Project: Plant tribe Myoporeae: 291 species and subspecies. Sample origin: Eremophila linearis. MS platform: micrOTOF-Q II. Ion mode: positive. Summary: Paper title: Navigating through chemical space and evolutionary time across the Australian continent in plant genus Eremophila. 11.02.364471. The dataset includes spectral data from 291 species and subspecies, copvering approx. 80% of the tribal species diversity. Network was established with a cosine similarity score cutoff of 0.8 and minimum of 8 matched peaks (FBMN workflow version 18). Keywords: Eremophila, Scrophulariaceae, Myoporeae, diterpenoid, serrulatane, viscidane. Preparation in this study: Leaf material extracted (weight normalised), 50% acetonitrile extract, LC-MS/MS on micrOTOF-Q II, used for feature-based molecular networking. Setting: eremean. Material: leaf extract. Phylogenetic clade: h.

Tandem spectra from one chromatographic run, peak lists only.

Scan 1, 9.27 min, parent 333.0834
<pre>
145.029 0.13
150.069 0.02
163.041 0.05
168.006 0.24
169.010 0.04
177.055 0.29
178.057 0.03
182.022 0.03
183.030 1.00
184.033 0.09
197.046 0.31
198.047 0.03
209.045 0.02
227.060 0.03
</pre>

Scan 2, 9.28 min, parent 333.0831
<pre>
117.034 0.02
137.062 0.03
145.029 0.13
150.069 0.03
163.040 0.05
168.006 0.20
169.011 0.02
177.055 0.28
178.058 0.03
182.021 0.06
183.029 1.00
184.033 0.10
197.045 0.56
198.047 0.05
</pre>

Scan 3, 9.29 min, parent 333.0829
<pre>
117.035 0.02
145.028 0.12
150.067 0.03
163.040 0.10
168.005 0.23
169.012 0.03
177.055 0.28
178.058 0.03
182.022 0.08
183.029 1.00
184.033 0.09
197.045 0.75
198.048 0.07
</pre>

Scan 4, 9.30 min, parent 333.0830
<pre>
137.058 0.02
145.029 0.11
150.066 0.02
163.039 0.11
168.005 0.24
169.011 0.03
177.056 0.29
178.059 0.03
182.021 0.08
183.029 1.00
184.033 0.07
197.045 0.87
198.048 0.09
</pre>

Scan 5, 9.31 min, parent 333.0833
<pre>
145.029 0.10
150.069 0.03
163.039 0.13
164.011 0.02
168.006 0.22
169.010 0.02
177.055 0.25
178.058 0.02
182.021 0.11
183.029 0.93
184.033 0.07
197.045 1.00
198.048 0.09
</pre>

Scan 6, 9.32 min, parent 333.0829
<pre>
137.058 0.02
145.029 0.10
150.069 0.03
163.039 0.13
164.011 0.02
168.005 0.19
169.012 0.02
177.055 0.26
178.060 0.03
182.022 0.09
183.029 0.83
184.033 0.06
197.045 1.00
198.049 0.09
</pre>

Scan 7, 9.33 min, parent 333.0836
<pre>
137.060 0.02
145.029 0.09
163.040 0.13
164.012 0.02
168.006 0.17
169.008 0.03
177.055 0.20
178.060 0.03
182.021 0.10
183.030 0.78
184.032 0.06
197.045 1.00
198.048 0.08
</pre>

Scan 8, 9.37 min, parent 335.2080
<pre>
107.087 0.11
137.059 0.29
145.027 0.16
159.079 0.17
163.039 0.11
163.076 0.10
168.004 0.31
177.056 0.32
177.091 0.81
178.063 0.10
178.090 0.09
182.021 0.19
183.030 0.97
184.033 0.35
189.091 0.11
191.103 0.20
197.045 1.00
198.048 0.37
213.123 0.15
229.127 0.13
231.139 0.16
333.097 0.12
</pre>

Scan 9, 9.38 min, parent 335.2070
<pre>
137.060 0.27
145.029 0.09
157.064 0.17
159.080 0.19
163.038 0.09
163.072 0.10
168.008 0.22
177.056 0.22
177.091 0.90
178.097 0.16
183.028 0.81
184.032 0.24
189.091 0.29
191.109 0.11
197.044 1.00
198.051 0.21
213.125 0.14
229.124 0.15
230.124 0.11
231.137 0.24
245.129 0.11
333.104 0.11
</pre>

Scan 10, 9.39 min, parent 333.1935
<pre>
137.061 0.07
145.027 0.14
159.082 0.04
163.039 0.11
164.043 0.04
168.007 0.15
177.056 0.26
177.092 0.26
182.020 0.12
183.029 0.81
184.029 0.06
187.078 0.03
189.091 0.06
191.101 0.04
197.045 1.00
198.048 0.13
213.129 0.04
227.110 0.05
229.121 0.22
231.137 0.05
245.117 0.09
315.198 0.03
</pre>

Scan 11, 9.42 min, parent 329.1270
<pre>
81.069 0.30
83.047 0.33
95.088 0.49
151.074 0.73
197.042 0.23
201.054 0.26
217.048 0.89
218.049 0.47
229.046 0.59
229.086 0.20
230.056 1.00
231.064 0.75
243.061 0.20
252.118 0.18
270.043 0.32
286.121 0.18
287.067 0.20
311.124 0.41
311.173 0.30
313.185 0.20
315.049 0.81
316.064 0.27
</pre>

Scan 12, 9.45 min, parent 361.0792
<pre>
137.020 0.07
163.037 0.27
165.087 0.06
169.014 1.00
170.008 0.06
170.038 0.11
195.005 0.05
211.078 0.05
213.040 0.07
225.037 0.23
226.050 0.06
229.090 0.05
255.110 0.10
264.094 0.08
266.094 0.05
271.098 0.06
287.056 0.09
305.067 0.92
306.070 0.21
306.147 0.06
324.900 0.05
346.178 0.05
</pre>

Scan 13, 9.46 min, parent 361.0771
<pre>
163.041 0.24
164.045 0.02
169.013 0.81
170.011 0.05
195.028 0.02
225.041 0.16
226.042 0.04
259.096 0.03
287.055 0.04
305.064 1.00
306.065 0.24
306.199 0.03
307.059 0.02
307.263 0.02
318.042 0.02
332.064 0.03
</pre>

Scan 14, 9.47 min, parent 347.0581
<pre>
95.086 0.15
107.083 0.06
137.054 0.07
168.021 0.06
183.029 0.53
184.033 0.09
195.080 0.07
211.022 1.00
212.031 0.10
213.095 0.07
227.103 0.12
229.025 0.06
231.094 0.06
231.136 0.08
245.115 0.17
248.097 0.11
265.145 0.07
265.214 0.07
268.105 0.07
283.186 0.08
302.040 0.07
311.165 0.07
</pre>

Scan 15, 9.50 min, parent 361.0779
<pre>
123.044 0.02
163.039 0.31
169.013 0.94
170.017 0.08
195.028 0.02
225.040 0.18
263.051 0.02
287.057 0.05
305.066 1.00
306.070 0.17
</pre>

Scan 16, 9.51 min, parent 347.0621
<pre>
68.997 0.03
99.043 0.05
127.040 0.11
168.002 0.02
183.029 0.71
184.031 0.08
211.024 1.00
212.028 0.15
227.107 0.03
229.040 0.02
317.068 0.02
331.207 0.02
</pre>

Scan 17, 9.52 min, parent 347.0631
<pre>
99.046 0.04
127.039 0.11
183.029 0.67
184.032 0.05
211.024 1.00
212.027 0.10
229.031 0.04
229.072 0.02
</pre>

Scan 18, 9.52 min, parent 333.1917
<pre>
107.084 0.09
163.041 0.17
168.003 0.08
177.092 0.10
182.022 0.18
183.025 0.31
195.077 0.10
197.044 1.00
198.048 0.09
201.094 0.09
213.088 0.13
227.106 0.34
228.111 0.08
229.121 0.96
230.127 0.27
245.117 0.41
246.115 0.10
297.184 0.12
315.062 0.09
315.195 0.24
316.055 0.18
331.085 0.28
</pre>

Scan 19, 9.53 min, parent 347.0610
<pre>
99.045 0.02
127.040 0.11
183.029 0.64
184.034 0.06
211.024 1.00
212.029 0.10
229.036 0.03
</pre>

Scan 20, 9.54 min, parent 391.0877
<pre>
99.045 0.13
141.016 0.04
153.019 0.05
163.037 0.07
179.036 0.06
184.000 0.05
199.025 1.00
200.032 0.15
201.028 0.05
255.047 0.12
257.044 0.11
260.056 0.04
261.078 0.17
262.080 0.05
289.069 0.28
317.067 0.05
335.077 0.84
336.076 0.09
</pre>

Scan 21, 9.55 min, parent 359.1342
<pre>
81.068 0.06
83.009 0.06
143.038 0.05
155.098 0.04
163.040 0.22
169.014 0.84
225.041 0.30
228.074 0.04
231.072 0.14
257.159 0.05
260.075 0.07
271.101 0.13
287.020 0.05
288.061 0.05
300.013 0.06
303.050 0.64
304.057 0.09
305.066 1.00
306.063 0.09
323.146 0.07
333.065 0.08
341.130 0.04
</pre>

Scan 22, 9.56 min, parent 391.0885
<pre>
99.045 0.02
153.022 0.02
154.020 0.02
163.037 0.10
169.018 0.03
179.033 0.04
183.031 0.02
184.000 0.05
197.003 0.02
199.024 1.00
200.029 0.12
201.027 0.03
255.049 0.11
256.062 0.07
257.045 0.13
261.083 0.09
289.070 0.28
290.075 0.03
317.064 0.05
335.078 0.50
336.072 0.11
</pre>

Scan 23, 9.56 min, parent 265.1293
<pre>
79.054 0.08
81.071 0.04
83.049 1.00
91.057 0.06
93.072 0.04
97.067 0.04
98.067 0.04
119.086 0.04
121.069 0.06
125.059 0.24
126.064 0.05
145.062 0.04
149.055 0.05
167.070 0.53
225.179 0.04
</pre>

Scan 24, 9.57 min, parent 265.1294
<pre>
79.056 0.04
83.050 1.00
84.054 0.06
93.068 0.09
97.066 0.03
105.069 0.03
107.051 0.11
121.065 0.16
121.094 0.03
125.060 0.47
149.063 0.10
165.082 0.03
167.069 0.44
168.076 0.05
191.070 0.03
</pre>

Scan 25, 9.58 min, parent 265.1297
<pre>
79.054 0.10
81.073 0.02
83.049 1.00
84.054 0.05
97.069 0.02
107.048 0.07
119.084 0.03
121.066 0.08
125.060 0.31
135.079 0.02
147.081 0.04
149.058 0.06
167.071 0.37
168.075 0.06
</pre>

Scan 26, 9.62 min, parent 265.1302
<pre>
79.055 0.10
81.069 0.05
83.049 1.00
84.052 0.09
97.068 0.03
107.047 0.10
119.086 0.03
121.065 0.12
125.060 0.48
126.063 0.03
147.085 0.03
149.056 0.07
167.071 0.45
168.074 0.07
</pre>

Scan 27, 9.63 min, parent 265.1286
<pre>
79.056 0.08
81.071 0.03
83.049 1.00
84.051 0.06
95.009 0.02
97.064 0.02
107.050 0.06
119.086 0.03
121.065 0.10
125.059 0.32
126.064 0.03
147.082 0.06
149.061 0.04
167.070 0.26
168.076 0.02
199.119 0.02
</pre>

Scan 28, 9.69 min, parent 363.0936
<pre>
93.067 0.02
127.122 0.02
137.027 0.02
191.080 0.02
197.002 0.05
212.029 0.10
212.089 0.02
217.134 0.02
227.056 1.00
228.057 0.15
229.061 0.04
229.149 0.02
230.042 0.02
248.107 0.03
263.097 0.02
346.066 0.06
347.066 0.04
361.093 0.07
361.148 0.03
</pre>

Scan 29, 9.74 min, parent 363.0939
<pre>
212.032 0.10
227.056 1.00
228.059 0.10
</pre>

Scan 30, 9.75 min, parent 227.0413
<pre>
68.021 0.02
82.042 0.03
85.028 0.07
110.042 0.04
113.023 0.12
114.025 0.03
138.029 0.03
139.037 0.07
141.019 0.05
151.002 0.06
165.020 0.03
166.025 0.05
169.013 0.34
170.019 0.03
179.003 0.10
182.992 0.04
183.043 0.03
194.028 0.07
197.008 1.00
198.013 0.11
212.031 0.21
215.019 0.06
</pre>

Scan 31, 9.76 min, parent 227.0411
<pre>
82.041 0.02
85.029 0.15
96.022 0.02
110.040 0.03
113.022 0.16
121.016 0.02
136.021 0.02
137.022 0.04
141.018 0.06
151.003 0.10
155.034 0.02
165.021 0.03
166.023 0.06
169.013 0.38
170.013 0.02
178.997 0.07
183.045 0.02
194.018 0.06
197.009 1.00
198.012 0.05
212.030 0.11
215.020 0.06
</pre>

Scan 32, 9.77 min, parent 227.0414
<pre>
68.038 0.03
82.042 0.04
85.029 0.07
110.035 0.04
113.026 0.17
136.019 0.03
137.026 0.04
138.033 0.04
141.017 0.04
151.006 0.09
155.036 0.03
156.040 0.03
166.028 0.05
169.013 0.43
170.017 0.03
178.996 0.09
183.028 0.03
194.027 0.04
197.008 1.00
198.011 0.07
212.029 0.20
215.024 0.07
</pre>

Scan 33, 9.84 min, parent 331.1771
<pre>
109.103 0.04
115.059 0.03
157.066 0.11
175.073 0.13
176.079 0.03
177.083 0.03
189.097 0.05
197.049 0.06
197.107 0.05
201.091 0.03
203.101 0.04
215.114 0.05
229.119 0.14
230.118 0.03
243.136 0.06
257.112 0.03
285.177 0.07
285.243 0.03
301.009 0.03
316.061 1.00
317.063 0.21
329.175 0.04
</pre>

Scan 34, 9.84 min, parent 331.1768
<pre>
81.068 0.03
95.085 0.05
157.068 0.07
163.044 0.03
175.078 0.10
181.096 0.05
187.090 0.03
197.043 0.06
201.093 0.05
215.107 0.06
216.113 0.04
229.123 0.08
230.170 0.04
257.116 0.05
267.148 0.04
285.189 0.07
286.221 0.04
297.190 0.04
298.034 0.04
316.060 1.00
317.061 0.15
318.063 0.04
</pre>

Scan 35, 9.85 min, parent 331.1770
<pre>
69.071 0.09
137.054 0.04
149.134 0.05
157.067 0.19
163.040 0.06
168.015 0.04
169.092 0.04
175.072 0.13
185.097 0.07
187.080 0.05
197.037 0.06
201.185 0.04
215.107 0.08
224.133 0.05
229.121 0.08
230.124 0.06
243.139 0.07
245.058 0.05
285.180 0.09
286.194 0.08
316.060 1.00
317.059 0.20
</pre>

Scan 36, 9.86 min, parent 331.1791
<pre>
81.072 0.05
83.048 0.05
135.131 0.05
157.066 0.14
171.076 0.05
175.075 0.19
176.078 0.06
182.020 0.09
183.068 0.06
183.119 0.07
189.100 0.09
197.049 0.12
201.095 0.12
203.107 0.06
211.114 0.08
215.103 0.13
221.082 0.06
229.125 0.23
285.191 0.12
316.063 1.00
317.056 0.26
320.234 0.06
</pre>

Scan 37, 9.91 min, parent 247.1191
<pre>
55.019 0.07
83.050 1.00
93.071 0.05
95.014 0.12
105.070 0.05
108.095 0.06
135.089 0.05
151.078 0.11
165.087 0.05
</pre>

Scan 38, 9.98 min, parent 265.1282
<pre>
81.072 0.04
83.049 1.00
84.052 0.06
93.068 0.09
97.062 0.04
99.080 0.04
121.067 0.16
127.072 0.04
147.077 0.06
149.058 0.16
151.074 0.05
163.073 0.04
201.118 0.04
</pre>

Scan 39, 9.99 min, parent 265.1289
<pre>
81.068 0.06
83.049 1.00
84.052 0.07
93.070 0.06
99.081 0.07
117.066 0.04
119.090 0.02
120.086 0.03
121.065 0.12
135.076 0.07
136.090 0.02
145.065 0.04
147.079 0.06
149.060 0.13
151.070 0.03
151.112 0.03
163.080 0.03
173.128 0.04
175.084 0.02
187.072 0.02
247.137 0.05
</pre>

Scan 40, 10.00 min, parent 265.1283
<pre>
81.066 0.03
83.049 1.00
84.052 0.07
93.070 0.04
98.075 0.02
107.083 0.03
117.069 0.03
119.087 0.03
121.064 0.16
135.085 0.02
145.065 0.03
147.081 0.06
149.061 0.13
151.074 0.04
163.075 0.06
165.091 0.03
173.134 0.02
201.134 0.02
247.130 0.05
</pre>

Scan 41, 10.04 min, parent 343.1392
<pre>
81.070 0.12
83.010 0.05
95.087 0.52
203.079 0.06
215.069 0.06
227.067 0.06
229.048 0.06
230.057 0.09
231.067 0.53
232.072 0.10
238.116 0.06
241.083 0.05
243.067 0.37
244.074 1.00
245.076 0.14
246.082 0.06
257.087 0.08
264.116 0.06
307.151 0.06
325.144 0.31
326.146 0.06
327.157 0.07
</pre>

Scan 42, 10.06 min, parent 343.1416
<pre>
81.078 0.04
95.086 0.40
211.075 0.04
215.068 0.08
217.091 0.04
229.085 0.04
230.062 0.04
231.066 0.48
233.084 0.03
241.082 0.05
243.066 0.28
244.072 1.00
245.075 0.21
257.078 0.05
261.121 0.06
265.115 0.04
279.132 0.05
283.109 0.04
307.131 0.04
325.141 0.29
326.152 0.06
327.157 0.07
</pre>

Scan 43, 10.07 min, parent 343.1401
<pre>
67.054 0.04
69.070 0.04
81.067 0.08
93.069 0.06
95.085 0.41
229.085 0.04
230.060 0.05
231.066 0.39
232.074 0.05
241.083 0.04
243.068 0.42
244.074 1.00
245.077 0.24
246.076 0.06
257.074 0.04
264.104 0.04
269.079 0.05
271.086 0.04
279.134 0.04
325.142 0.29
326.144 0.15
327.160 0.09
</pre>

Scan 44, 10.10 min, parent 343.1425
<pre>
67.055 0.07
81.069 0.07
95.085 0.34
150.045 0.05
215.071 0.09
227.070 0.09
227.206 0.05
231.065 0.56
232.067 0.06
241.195 0.06
243.066 0.29
243.145 0.06
244.073 1.00
245.078 0.25
257.086 0.07
261.115 0.06
279.136 0.12
283.098 0.06
307.129 0.08
325.143 0.46
326.154 0.10
327.154 0.10
</pre>

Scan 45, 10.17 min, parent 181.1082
<pre>
65.038 0.10
67.053 0.16
77.040 0.11
79.053 0.32
81.069 0.20
91.055 0.31
93.071 0.56
95.087 0.37
97.066 0.09
105.070 0.22
106.076 0.08
107.084 1.00
108.089 0.11
109.096 0.08
111.041 0.16
121.064 0.18
121.101 0.34
130.079 0.09
135.115 0.49
139.076 0.13
145.105 0.10
163.111 0.30
</pre>

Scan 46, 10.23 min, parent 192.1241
<pre>
65.038 0.04
72.045 0.14
91.054 0.42
93.068 0.04
109.067 0.09
119.049 1.00
120.046 0.09
121.052 0.03
</pre>

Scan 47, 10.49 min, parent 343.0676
<pre>
95.084 0.06
131.084 0.05
169.015 0.50
169.077 0.06
185.126 0.05
201.095 0.10
213.074 0.05
225.042 0.08
225.089 0.06
243.069 0.06
243.124 0.05
245.054 0.06
247.075 0.05
261.114 0.08
283.138 0.07
285.113 0.05
287.055 1.00
288.057 0.23
289.070 0.50
290.065 0.08
317.165 0.07
327.141 0.11
</pre>

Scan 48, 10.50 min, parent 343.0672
<pre>
118.934 0.05
147.046 0.10
161.056 0.05
169.013 0.54
195.024 0.05
202.094 0.06
225.039 0.12
231.085 0.05
257.081 0.08
259.099 0.07
261.137 0.05
263.142 0.05
279.137 0.07
285.117 0.05
287.053 1.00
288.060 0.21
289.068 0.67
289.205 0.05
290.077 0.07
299.161 0.08
320.264 0.05
327.124 0.08
</pre>

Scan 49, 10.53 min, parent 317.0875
<pre>
83.048 0.03
107.080 0.03
113.056 0.03
119.054 0.03
137.055 0.03
138.062 0.03
147.045 0.08
149.065 0.03
164.012 0.06
182.023 0.12
183.021 0.03
189.098 0.03
197.045 1.00
198.051 0.15
215.178 0.03
223.079 0.03
225.134 0.02
231.055 0.02
231.121 0.03
241.117 0.02
241.152 0.04
</pre>

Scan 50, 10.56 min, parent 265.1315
<pre>
83.050 1.00
91.061 0.08
93.068 0.06
105.072 0.14
107.084 0.07
109.073 0.06
121.066 0.06
121.100 0.08
123.078 0.11
147.075 0.05
159.080 0.06
199.146 0.06
</pre>

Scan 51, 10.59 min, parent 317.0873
<pre>
136.015 0.03
147.044 0.09
164.012 0.03
182.023 0.12
197.044 1.00
198.047 0.10
</pre>

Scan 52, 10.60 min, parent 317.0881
<pre>
136.016 0.03
147.044 0.08
164.012 0.02
182.023 0.11
197.045 1.00
198.049 0.10
</pre>

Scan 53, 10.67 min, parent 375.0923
<pre>
119.089 0.05
137.064 0.05
138.086 0.05
139.151 0.08
163.041 0.08
169.014 1.00
170.014 0.08
177.048 0.15
178.074 0.07
183.026 0.46
225.040 0.19
225.098 0.06
226.037 0.05
227.103 0.05
301.068 0.07
305.061 0.06
319.085 0.44
320.083 0.13
321.227 0.06
</pre>

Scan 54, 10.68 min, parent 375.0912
<pre>
151.077 0.05
163.045 0.06
169.013 1.00
170.014 0.09
177.055 0.29
183.030 0.38
184.030 0.05
225.042 0.23
226.093 0.04
275.122 0.05
301.075 0.04
305.066 0.12
317.068 0.12
318.066 0.04
319.079 0.82
320.084 0.19
</pre>

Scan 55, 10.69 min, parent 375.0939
<pre>
145.023 0.02
151.062 0.03
163.037 0.07
169.014 1.00
170.016 0.09
177.056 0.14
178.054 0.03
183.030 0.16
195.032 0.02
225.041 0.21
226.044 0.02
227.058 0.02
239.055 0.04
301.081 0.03
303.041 0.02
305.064 0.24
306.073 0.05
317.068 0.11
318.063 0.05
319.081 0.58
320.093 0.07
321.087 0.03
</pre>

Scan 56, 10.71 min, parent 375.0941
<pre>
71.049 0.05
163.039 0.10
164.036 0.02
168.001 0.02
169.013 1.00
170.016 0.06
177.054 0.18
178.059 0.02
183.034 0.06
184.027 0.02
195.029 0.02
205.084 0.02
225.040 0.15
227.066 0.02
239.042 0.02
303.053 0.04
305.063 0.39
306.064 0.04
317.063 0.19
318.070 0.06
319.084 0.47
320.087 0.09
</pre>

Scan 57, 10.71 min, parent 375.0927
<pre>
71.049 0.07
145.030 0.02
163.040 0.21
169.014 1.00
170.018 0.09
171.008 0.02
177.055 0.10
178.059 0.03
183.029 0.12
225.039 0.11
239.059 0.07
240.054 0.02
302.045 0.02
303.049 0.07
305.066 0.59
306.070 0.07
317.069 0.33
318.071 0.12
319.085 0.45
320.087 0.07
320.150 0.04
</pre>

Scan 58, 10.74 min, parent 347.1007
<pre>
83.046 0.07
107.081 0.07
109.102 0.06
145.027 0.11
177.054 0.18
182.023 0.16
183.024 0.08
185.097 0.08
187.079 0.08
191.096 0.08
195.063 0.07
197.046 1.00
198.047 0.12
201.090 0.06
211.145 0.06
215.109 0.06
225.124 0.11
243.135 0.11
245.175 0.05
264.094 0.06
313.204 0.06
347.102 0.08
</pre>

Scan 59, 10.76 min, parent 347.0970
<pre>
69.066 0.03
145.029 0.04
151.077 0.03
157.065 0.05
175.077 0.05
177.056 0.11
182.021 0.09
183.030 0.05
187.073 0.03
195.064 0.03
197.046 1.00
198.048 0.13
201.088 0.06
203.063 0.03
212.109 0.03
225.124 0.09
229.123 0.03
243.141 0.11
259.132 0.03
261.154 0.03
263.124 0.02
301.285 0.02
</pre>

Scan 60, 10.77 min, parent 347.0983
<pre>
145.029 0.07
157.063 0.03
164.012 0.05
175.075 0.05
177.056 0.14
178.073 0.02
182.018 0.08
187.071 0.04
197.045 1.00
198.045 0.10
199.051 0.02
201.087 0.04
215.107 0.04
225.132 0.06
229.122 0.03
229.155 0.02
230.128 0.03
243.141 0.11
264.098 0.03
</pre>

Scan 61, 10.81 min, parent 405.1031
<pre>
71.048 0.07
95.079 0.06
123.042 0.05
163.040 0.08
179.026 0.08
199.026 1.00
200.035 0.06
213.040 0.25
214.057 0.07
216.012 0.05
231.095 0.07
257.046 0.16
269.063 0.09
270.065 0.09
289.069 0.22
290.078 0.09
317.068 0.06
335.077 0.60
336.081 0.12
336.286 0.05
337.114 0.08
349.092 0.11
</pre>

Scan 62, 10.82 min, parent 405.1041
<pre>
153.018 0.04
163.043 0.07
179.036 0.06
199.021 1.00
200.023 0.12
203.028 0.04
213.038 0.13
243.054 0.03
257.044 0.16
261.073 0.13
262.078 0.04
269.063 0.11
270.063 0.09
289.071 0.22
290.071 0.07
291.081 0.04
317.066 0.10
318.087 0.05
331.077 0.04
335.074 0.75
336.089 0.13
348.091 0.03
</pre>

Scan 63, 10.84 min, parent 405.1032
<pre>
71.048 0.06
163.040 0.05
179.036 0.04
199.024 1.00
200.027 0.09
200.058 0.03
201.038 0.02
213.038 0.05
229.047 0.03
257.048 0.15
258.051 0.04
261.074 0.14
269.065 0.11
269.125 0.02
270.069 0.02
289.069 0.30
290.076 0.08
302.041 0.04
317.062 0.08
335.077 0.75
336.086 0.08
337.080 0.03
</pre>
